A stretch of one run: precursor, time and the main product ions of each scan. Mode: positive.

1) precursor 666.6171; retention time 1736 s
309.3612 ... 4 | 311.3255 ... 27 | 369.4262 ... 100 | 606.4882 ... 3 | 607.3466 ... 3 | 608.4329 ... 5 | 609.4345 ... 9 | 610.4794 ... 23 | 623.0148 ... 4 | 631.3882 ... 3 | 648.6959 ... 16 | 649.5500 ... 14 | 658.4820 ... 3 | 666.6229 ... 64

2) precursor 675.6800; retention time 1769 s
305.2775 ... 84 | 306.2552 ... 100 | 307.2578 ... 37

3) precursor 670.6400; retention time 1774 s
284.2814 ... 6 | 285.2425 ... 4 | 303.2558 ... 24 | 311.2911 ... 10 | 369.3972 ... 13 | 370.3950 ... 40 | 371.3351 ... 20 | 425.4159 ... 6 | 439.4079 ... 4 | 483.2922 ... 6 | 499.3464 ... 6 | 541.3588 ... 4 | 555.3411 ... 6 | 583.5085 ... 4 | 597.1492 ... 6 | 611.5069 ... 7 | 613.2932 ... 6 | 624.4755 ... 4 | 635.4933 ... 5 | 652.5844 ... 60 | 653.5734 ... 23 | 670.6443 ... 100

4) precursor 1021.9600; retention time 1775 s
369.3772 ... 80 | 370.3598 ... 100 | 371.4270 ... 23 | 650.7040 ... 27 | 651.6568 ... 33 | 652.6497 ... 62 | 653.6612 ... 43 | 664.7621 ... 21 | 690.7064 ... 24 | 691.6678 ... 17 | 698.7441 ... 14 | 699.7753 ... 14 | 704.8297 ... 11 | 719.7352 ... 11 | 724.7738 ... 11 | 725.8614 ... 11 | 732.7391 ... 21 | 733.7895 ... 29 | 737.8624 ... 13 | 738.7607 ... 39 | 739.7368 ... 45 | 745.8208 ... 13

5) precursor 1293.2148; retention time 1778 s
801.0078 ... 4 | 847.6188 ... 3 | 1022.0339 ... 5 | 1036.3058 ... 4 | 1041.9839 ... 5 | 1048.8757 ... 6 | 1059.8137 ... 7 | 1082.1917 ... 4 | 1119.1371 ... 4 | 1151.9946 ... 5 | 1171.4235 ... 4 | 1202.9464 ... 3 | 1205.8892 ... 8 | 1215.6591 ... 3 | 1233.5409 ... 6 | 1234.3235 ... 3 | 1236.9602 ... 4 | 1247.6112 ... 5 | 1262.1281 ... 4 | 1274.9337 ... 18 | 1276.3569 ... 7 | 1293.2031 ... 100

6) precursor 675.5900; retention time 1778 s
135.1168 ... 2 | 147.1168 ... 3 | 161.1323 ... 3 | 305.2449 ... 67 | 306.2482 ... 61 | 307.2514 ... 11 | 369.3511 ... 8 | 370.3546 ... 13 | 371.3578 ... 4 | 675.5956 ... 100

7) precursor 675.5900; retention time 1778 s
305.2759 ... 100 | 306.2263 ... 76 | 307.2156 ... 7 | 369.3648 ... 3 | 370.4124 ... 4 | 675.5981 ... 51

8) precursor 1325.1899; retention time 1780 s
363.0559 ... 23 | 673.6611 ... 100 | 674.7089 ... 68 | 760.8759 ... 18 | 817.6744 ... 19 | 938.2092 ... 31 | 1042.7317 ... 16 | 1107.2336 ... 26 | 1109.1044 ... 43 | 1136.8075 ... 24 | 1146.4642 ... 16 | 1152.0411 ... 38 | 1208.1428 ... 21 | 1262.5548 ... 25 | 1264.6302 ... 17 | 1265.4594 ... 42 | 1269.9250 ... 16 | 1273.6882 ... 23 | 1295.2761 ... 68 | 1307.4657 ... 35 | 1312.9237 ... 78 | 1318.1421 ... 16

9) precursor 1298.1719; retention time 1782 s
595.6635 ... 1 | 673.6400 ... 12 | 823.5519 ... 2 | 964.1541 ... 2 | 969.7855 ... 2 | 987.9319 ... 1 | 1026.0751 ... 2 | 1045.0658 ... 2 | 1162.3076 ... 2 | 1168.0844 ... 2 | 1213.1123 ... 3 | 1215.4524 ... 2 | 1237.4485 ... 2 | 1238.7218 ... 2 | 1253.0245 ... 2 | 1268.2620 ... 1 | 1269.3739 ... 2 | 1279.1752 ... 1 | 1280.2789 ... 9 | 1281.7017 ... 4 | 1282.3383 ... 4 | 1298.1636 ... 100

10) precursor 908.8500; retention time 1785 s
578.5925 ... 9 | 579.5521 ... 10 | 580.5801 ... 3 | 581.5620 ... 3 | 605.6104 ... 27 | 606.6326 ... 86 | 607.6040 ... 100 | 608.6054 ... 46 | 609.6084 ... 45 | 634.6611 ... 11 | 635.6460 ... 12 | 890.9593 ... 4 | 891.9075 ... 12

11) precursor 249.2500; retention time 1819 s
118.0883 ... 27 | 132.1074 ... 100 | 231.1202 ... 11

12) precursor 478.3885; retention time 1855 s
347.2455 ... 6 | 363.2322 ... 6 | 377.3301 ... 6 | 391.3447 ... 11 | 393.1319 ... 11 | 404.3414 ... 8 | 405.2544 ... 7 | 415.4335 ... 12 | 416.3909 ... 6 | 417.3217 ... 14 | 418.2708 ... 38 | 419.2632 ... 25 | 420.2524 ... 18 | 421.2728 ... 25 | 432.3336 ... 8 | 433.3575 ... 8 | 435.3522 ... 8 | 442.3549 ... 12 | 443.3756 ... 18 | 460.3099 ... 83 | 461.3185 ... 100 | 469.5151 ... 8

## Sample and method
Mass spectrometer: LTQ Velos ETD
Method: LC-MS/MS lipidomics, positive mode
Run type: pooled QC
Data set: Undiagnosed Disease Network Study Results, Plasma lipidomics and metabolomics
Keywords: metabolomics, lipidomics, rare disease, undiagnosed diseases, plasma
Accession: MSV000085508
